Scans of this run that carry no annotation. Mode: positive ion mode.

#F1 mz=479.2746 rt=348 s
95.0911	80
177.0054	92
195.0183	999
229.2342	79
269.0616	47
285.2628	518
286.2673	139
309.2672	52
479.2741	43

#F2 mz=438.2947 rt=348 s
98.9913	96
109.1090	82
135.1269	53
149.1429	43
155.0220	265
223.2215	41
266.2677	211
268.2817	127
285.2641	214
297.2649	999
298.2669	228

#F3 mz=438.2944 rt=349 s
98.9912	76
107.0927	45
109.1088	88
121.1103	60
135.1269	60
149.1412	68
155.0224	202
205.2107	61
223.2236	45
266.2674	264
267.2697	40
268.2831	100
285.2629	244
297.2637	999
298.2674	295

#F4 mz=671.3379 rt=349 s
195.0784	112
209.0943	116
227.1071	71
281.1201	141
295.1382	311
299.1312	78
309.1532	89
313.1485	84
367.1629	77
381.1797	302
382.1812	49
395.1954	147
399.1920	165
400.1889	45
413.2077	99
467.2237	124
481.2375	130
485.2346	99
499.2488	131
567.2823	111
568.2835	76
571.2767	44
585.2909	83
586.2914	49
668.4317	397
668.9336	265
669.4404	823
671.3373	999

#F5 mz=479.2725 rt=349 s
155.0226	49
177.0057	90
195.0178	999
211.2225	60
229.2318	65
285.2634	619
286.2655	131
309.2652	93
479.2746	70

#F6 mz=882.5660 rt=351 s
216.0780	58
254.2646	62
285.2616	999
286.2645	208
365.2318	84
408.2765	250
409.2801	55
426.2894	679
427.2910	146

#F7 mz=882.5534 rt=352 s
216.0746	53
254.2604	56
285.2574	999
286.2600	188
365.2266	95
408.2704	247
409.2733	48
426.2829	653
427.2854	132

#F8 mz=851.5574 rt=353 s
216.0750	41
254.2625	64
285.2570	999
286.2609	191
365.2274	109
408.2694	253
426.2811	648
427.2863	154
428.2850	40
437.2132	98

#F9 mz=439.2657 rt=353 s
81.0706	56
85.1090	52
95.0895	153
97.1065	81
98.9884	470
109.1074	111
123.1194	91
137.0064	61
155.0170	999
229.0583	45
229.2275	65
268.2737	42
271.2396	169
285.2551	943
286.2586	158
297.2563	149
298.2602	48
437.2110	221

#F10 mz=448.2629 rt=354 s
120.9714	85
195.0115	245
285.2553	469
286.2583	103
325.2472	93
387.2081	158
405.2181	999
406.2209	221
448.2626	78

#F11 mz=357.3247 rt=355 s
95.0879	76
97.0795	61
115.0905	999
116.0744	712
117.0775	60
133.1020	83
224.2447	61
242.2558	65
321.2990	97
339.3116	48
340.2963	467
341.2990	66
357.3234	106

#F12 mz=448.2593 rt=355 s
120.9705	173
176.9974	74
195.0095	263
270.9388	44
280.2708	47
285.2530	609
286.2557	128
308.9503	46
309.2523	44
311.2692	133
325.2464	94
387.2046	176
405.2156	999
406.2206	216
439.1873	43
448.2596	71

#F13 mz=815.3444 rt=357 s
115.0888	131
116.0719	26
133.0977	23
195.0672	60
281.1049	143
285.2439	26
299.1135	54
339.3062	123
340.3018	41
357.3162	288
358.3201	94
367.1429	134
368.1433	44
385.1529	65
453.1805	133
454.1819	43
471.1921	80
472.1910	26
539.2192	137
540.2177	21
557.2293	87
558.2308	22
625.2538	92
643.2671	58
711.2937	59
712.2975	34
729.3053	48
815.3432	999

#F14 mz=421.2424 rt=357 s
98.9878	119
116.9662	63
136.0652	69
137.0028	75
140.0673	152
145.1049	79
150.0945	63
151.0846	73
154.9457	62
155.0139	203
190.9652	64
192.9636	81
194.0825	96
198.1886	70
210.9825	76
211.0596	72
228.9812	64
231.0717	63
248.1757	71
251.0873	94
266.2178	78
283.2278	79
285.2403	299
293.1628	77
297.1793	80
309.7320	63
336.0389	80
419.2930	999

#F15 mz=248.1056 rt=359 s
94.9413	74
98.9824	85
103.0493	78
104.0385	72
108.0818	137
112.9890	61
114.9521	90
118.9189	229
120.0982	62
121.0981	64
123.0326	80
124.0872	149
136.9306	999
148.0905	83
149.0685	73
154.9425	493
159.1032	84
165.1117	129
172.9518	167
174.9505	63
180.9597	64
190.9618	135
193.1247	77
195.1050	73
210.9681	63
228.9795	158
231.1737	66
246.2463	67

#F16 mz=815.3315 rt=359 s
115.0858	126
129.1011	91
195.0625	95
219.1121	56
281.1020	149
285.2388	64
299.1122	94
339.2998	89
340.3037	57
357.3103	323
358.3124	135
367.1380	143
371.3268	141
372.3311	56
385.1456	77
407.2876	92
426.2517	53
429.2698	107
453.1741	180
454.1732	91
471.1777	56
479.2353	63
539.2112	144
540.2104	73
557.2204	81
625.2431	76
711.2848	67
815.3270	999

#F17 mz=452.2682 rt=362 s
95.0828	73
97.0990	48
98.9818	116
109.0984	51
123.1143	50
135.1135	55
155.0072	267
237.2162	47
280.2576	135
299.2514	416
300.2544	65
311.2514	999
312.2556	225

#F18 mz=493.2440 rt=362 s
95.0826	48
176.9911	63
194.9996	999
243.2265	53
299.2523	601
300.2552	159
493.2430	47

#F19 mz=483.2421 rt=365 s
95.0788	41
98.9778	143
109.0938	45
121.0947	46
135.1091	48
155.0016	155
173.0114	85
219.1965	50
237.2065	51
299.2409	45
311.2393	999
312.2431	233
447.1517	44

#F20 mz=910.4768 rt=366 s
216.0482	43
268.2444	52
299.2378	999
300.2404	180
379.1971	77
422.2367	192
423.2397	49
440.2463	685
441.2485	140

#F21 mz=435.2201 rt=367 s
48.0742	84
95.0818	88
98.9760	245
109.0942	77
111.1145	131
123.1104	84
136.9902	200
151.1084	86
154.9386	131
155.0008	223
179.1065	95
210.9506	143
240.1375	84
243.1008	89
262.0136	104
266.2274	82
268.2425	171
285.2206	125
288.1723	77
299.2344	999
306.2572	200
307.2644	104
312.2218	85
355.0974	93
414.6945	90
417.2079	80
433.2141	77
435.2162	107

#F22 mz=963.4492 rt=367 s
194.9900	115
299.2363	60
493.2191	999
494.2216	235
495.2233	41

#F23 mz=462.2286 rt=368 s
120.9573	70
194.9902	167
299.2383	478
300.2415	69
339.2285	43
401.1790	168
419.1889	999
420.1929	193
462.2265	77

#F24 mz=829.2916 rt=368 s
195.0525	25
281.0817	70
295.0975	21
299.2398	39
357.2887	22
367.1111	103
368.1158	19
381.1266	104
385.1222	48
399.1368	30
453.1443	71
454.1456	22
467.1565	84
471.1507	19
485.1631	90
539.1753	45
553.1891	80
554.1967	25
557.1832	26
571.1985	77
625.2003	21
639.2202	41
657.2264	27
725.2501	44
726.2457	28
743.2612	29
744.2715	19
829.2909	999

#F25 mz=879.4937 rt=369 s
216.0509	51
268.2478	63
299.2408	999
300.2438	177
379.2009	95
422.2411	250
423.2438	55
440.2509	824
441.2539	184

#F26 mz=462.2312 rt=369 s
120.9586	99
194.9913	208
299.2396	485
300.2430	121
339.2296	64
401.1810	171
419.1914	999
420.1938	223
421.1953	47
435.1555	51
462.2285	69

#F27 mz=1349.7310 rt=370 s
299.2405	298
300.2440	45
422.2407	172
423.2438	43
440.2512	999
441.2542	200

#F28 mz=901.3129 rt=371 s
281.0827	82
299.0923	20
299.2409	44
367.1151	101
385.1252	30
401.1710	26
419.1905	58
420.1902	23
440.2526	26
453.1459	92
454.1467	26
462.2277	107
463.2346	20
471.1529	77
472.1570	31
539.1784	79
540.1833	31
557.1861	64
558.1910	20
625.2094	83
626.2079	21
643.2130	54
711.2430	45
729.2491	37
797.2740	40
815.2783	47
816.2898	22
901.3125	999

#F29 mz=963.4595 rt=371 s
194.9919	115
299.2405	72
493.2243	999
494.2271	250

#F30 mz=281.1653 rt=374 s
91.0605	81
95.0831	142
113.9908	58
117.9844	77
118.9169	188
130.0983	73
136.9274	999
149.0157	73
151.0049	81
154.9375	539
156.9494	58
170.9088	291
172.9490	320
178.9093	57
180.9020	127
188.9206	203
190.9559	110
192.9521	225
196.0576	197
196.9306	84
201.0332	63
205.9189	61
210.9630	238
214.9343	79
218.9823	60
226.9370	77
228.9705	190
244.9415	123

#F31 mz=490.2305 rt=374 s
123.1115	42
176.9884	409
194.9978	786
228.9718	55
269.0320	139
290.9248	50
299.2493	999
300.2537	82
308.9375	72
364.9606	66
401.1965	145
419.2058	78
475.2307	73

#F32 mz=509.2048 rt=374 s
136.9284	523
154.9381	253
172.9478	185
190.9557	160
192.9507	443
195.0001	113
200.9572	103
210.9620	327
228.9745	395
242.2395	171
246.9781	178
284.9975	111
303.0033	109
311.2628	148
314.0650	133
317.1964	186
323.0645	282
379.1506	149
417.1588	305
417.6571	127
426.1641	284
435.1696	999
436.1777	140
453.1794	430
454.1816	121
471.1980	107
472.1752	167
509.2044	281

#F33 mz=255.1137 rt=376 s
55.0399	94
85.0972	97
91.0554	91
99.0189	106
111.0845	119
113.9842	109
118.9222	288
120.9383	95
123.0815	92
123.1322	117
125.1011	183
136.9311	999
137.0608	116
138.9331	100
140.9251	92
149.0158	158
151.0433	101
152.0540	107
154.9415	520
172.9514	614
190.9668	238
192.9541	320
210.9711	281
211.9675	91
226.1653	91
228.9795	164
246.9916	141
253.1125	117

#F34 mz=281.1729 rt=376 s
76.9591	105
98.9754	102
118.9210	229
136.0605	115
136.9310	999
149.0240	131
151.0017	100
154.9427	596
160.0732	120
161.0624	97
162.9307	105
170.9151	339
172.9533	418
178.0484	97
180.9129	166
188.9252	135
190.9602	171
192.9583	252
193.0720	104
193.9597	111
196.0626	104
208.9251	171
210.9673	300
214.9404	238
226.9464	94
227.0631	95
228.9776	232
244.9523	233

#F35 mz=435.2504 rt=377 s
155.0111	46
194.0793	113
195.0836	54
211.1088	43
285.2444	63
308.2911	98
433.3035	999
433.3784	40

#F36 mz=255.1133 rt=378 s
85.0990	99
93.0716	131
98.0618	91
100.9891	105
109.0947	85
109.1487	128
117.9596	82
118.9197	250
122.9095	96
123.0638	85
135.1151	100
136.9306	999
140.9231	114
143.0860	109
149.0611	90
149.1048	97
149.1290	87
154.9412	377
164.9890	88
167.9926	102
172.9502	414
190.9615	138
195.9443	79
210.1164	80
210.9702	134
228.9782	337
237.0652	97
240.0927	94

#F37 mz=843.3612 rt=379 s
281.1000	41
295.1163	51
299.2598	58
313.1256	40
367.1374	49
371.3298	31
381.1538	76
395.1652	51
399.1638	42
421.3015	140
422.3044	30
445.3066	130
446.3028	61
453.1671	43
467.1873	115
468.1897	39
481.2017	67
485.1902	71
499.2108	33
553.2206	57
554.2272	40
567.2393	59
571.2339	62
585.2504	35
639.2639	53
653.2737	54
739.3160	76
843.3609	999

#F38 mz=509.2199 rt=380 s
124.9410	151
133.0294	157
136.9300	652
154.9411	416
157.0596	321
172.9521	277
192.9563	439
210.9692	288
211.0560	160
228.9794	999
239.0434	283
242.2494	559
246.9891	324
285.0060	198
299.2570	186
300.2566	152
314.0718	155
317.1964	163
323.0693	285
332.0915	161
379.1521	196
417.1721	582
435.1781	611
453.1901	404
454.1840	192
463.1960	274
463.6986	169
509.2202	519

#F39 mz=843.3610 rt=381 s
281.1010	60
295.1165	56
299.1137	51
299.2547	111
313.1227	66
357.1776	42
367.1335	122
371.3294	68
372.3234	46
381.1498	104
413.1747	89
421.3009	68
440.2682	44
445.2958	56
445.3242	50
446.3015	44
453.1658	62
467.1898	75
481.2004	62
485.1934	66
499.2142	55
539.2038	43
553.2270	71
572.2269	47
585.2603	58
639.2631	89
757.3234	64
843.3630	999

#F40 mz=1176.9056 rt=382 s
86.0967	650
120.0796	683
143.1161	324
172.0741	344
183.1500	820
211.1446	999
228.1351	331
242.1544	320
247.1425	326
268.1647	616
283.1009	363
300.1289	629
324.2278	750
325.2291	327
327.2420	327
355.2319	610
376.1118	394
381.2485	334
399.1954	636
423.2957	592
427.1322	409
495.2990	361
522.3641	558
546.2682	372
583.3699	392
682.4465	382
840.4883	358
1091.4490	394

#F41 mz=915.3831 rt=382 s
120.0816	31
195.0611	33
281.1003	40
285.2419	45
295.1158	34
297.2027	64
299.2600	79
300.2600	30
367.1367	41
381.1521	33
385.1412	39
421.3022	34
422.2679	38
453.1733	44
462.2609	30
467.1894	39
468.1971	36
471.1839	47
539.2087	49
553.2258	74
571.2366	40
625.2490	40
639.2657	69
640.2700	28
725.2994	48
811.3398	60
829.3403	32
915.3838	999

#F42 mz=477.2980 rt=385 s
109.1006	47
115.0211	86
120.9637	93
131.0440	55
132.0476	50
133.0315	148
134.0367	65
150.0587	118
155.0092	58
162.0204	76
176.9939	145
177.0327	145
179.0364	227
195.0045	371
218.0454	45
242.2482	827
243.2505	81
285.2426	228
286.2500	50
313.2734	256
314.2740	147
325.2735	89
353.2658	87
374.2696	66
415.2225	68
433.2324	999
434.2352	234
435.2383	95

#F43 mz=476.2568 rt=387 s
120.9615	86
125.1279	54
132.0473	49
133.0269	54
137.1254	50
155.0037	59
176.9879	115
177.0273	109
179.0314	71
194.9958	372
205.0770	110
218.0392	77
242.2410	229
269.0282	55
285.2328	199
299.2440	162
301.2508	55
313.2624	417
314.2646	76
325.2620	105
353.2545	106
374.2585	55
387.1766	53
415.2021	156
416.2174	53
433.2160	999
434.2224	241
476.2566	84

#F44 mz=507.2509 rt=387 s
79.0511	41
89.0552	47
95.0810	76
99.0800	41
114.9948	41
123.1138	72
136.9256	117
176.9867	123
194.9956	999
195.9993	63
210.9663	45
228.9702	60
242.2351	44
311.2498	82
313.2612	432
313.3061	43
314.2678	74
417.1583	60
435.1637	44
453.1729	113
505.2302	53
507.2475	73

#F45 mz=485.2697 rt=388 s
95.0819	51
98.9823	49
103.0674	47
109.0988	60
123.1115	42
155.0063	59
173.0147	55
257.2368	95
311.2455	137
312.2511	57
313.2622	999
314.2647	269

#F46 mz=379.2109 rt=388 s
68.0550	95
81.0703	85
95.0820	193
98.9790	592
112.9988	111
123.1125	116
127.0834	105
144.0791	83
145.0423	88
145.0950	85
148.0509	88
149.0510	84
154.8313	85
155.0047	999
169.0193	147
187.0989	93
190.9552	136
212.1310	83
217.0728	96
228.9695	85
246.9805	84
275.1403	87
285.2104	84
291.1327	101
294.1729	96
323.1884	83
331.1960	103
370.6960	93

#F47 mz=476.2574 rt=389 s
98.9794	80
118.9139	70
133.0265	101
176.9857	224
179.0358	100
194.9977	380
200.0296	71
205.0798	384
206.0835	155
211.1972	70
242.2393	204
243.2398	75
285.2325	437
299.2483	129
301.2570	117
313.2624	609
314.2661	152
374.2619	76
405.1866	95
415.2084	119
433.2174	999
433.2760	116
434.2216	289
435.1681	120
435.2110	71
449.1940	76
453.1751	101
476.2532	100

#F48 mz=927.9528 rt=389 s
120.0763	692
129.0966	697
191.0967	999
201.1157	238
215.0775	204
230.1450	254
242.1418	187
243.1250	208
258.1348	198
259.0812	223
285.2298	367
286.2338	187
299.2488	751
300.2488	234
313.2604	785
314.1524	214
314.2675	218
329.1693	202
436.2658	374
440.2636	334
454.2796	678
476.2582	299
493.2325	198
494.2376	210
501.2318	198
518.2136	229
646.2554	276
810.8945	194

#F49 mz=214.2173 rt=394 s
45.9027	86
81.0701	126
88.0755	161
100.1160	114
108.0880	135
112.0716	158
114.0926	110
116.1102	102
117.0439	117
117.0654	109
118.9550	116
122.0911	100
130.1122	107
135.0459	91
135.1222	84
138.9526	89
150.9164	100
155.0719	110
157.0412	103
161.1029	91
173.1306	103
174.9717	98
185.0717	140
195.0411	88
209.9581	128
212.0955	105
212.1994	96
214.2159	999

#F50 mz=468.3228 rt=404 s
95.0873	57
98.9867	103
155.0154	105
173.0276	58
243.2418	41
296.3052	43
299.2673	999
300.2693	89
327.2991	345
328.3034	76

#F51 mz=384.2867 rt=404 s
81.0700	58
83.0886	46
84.0471	266
95.0868	84
102.0247	40
102.0575	406
103.0575	56
107.0893	74
109.1049	48
116.0914	45
121.1064	58
123.1202	82
130.0541	999
132.0608	57
135.1204	136
142.0888	41
148.0664	659
181.0304	46
237.2290	66

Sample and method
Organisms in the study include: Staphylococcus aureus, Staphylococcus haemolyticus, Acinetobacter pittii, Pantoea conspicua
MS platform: maXis
Preparation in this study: 50% MeOH extraction of bacterial isolates; C18 reversed-phase UHPLC, Bruker maXis Impact QTOF, positive mode LC-MS/MS, 5 uL injection.
Study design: Bacterial isolates from the International Space Station were extracted with 50% methanol and profiled by C18 LC-MS/MS in positive mode. The study pairs metabolomic data with metagenomes of each isolate. Runs include isolate samples, solvent and resuspension buffer blanks.
This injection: material: bacterial isolate extract; extract: 50% methanol; method: C18 reversed phase, positive mode, maXis Impact
Data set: Metabolome vs Metagenome Project
Repository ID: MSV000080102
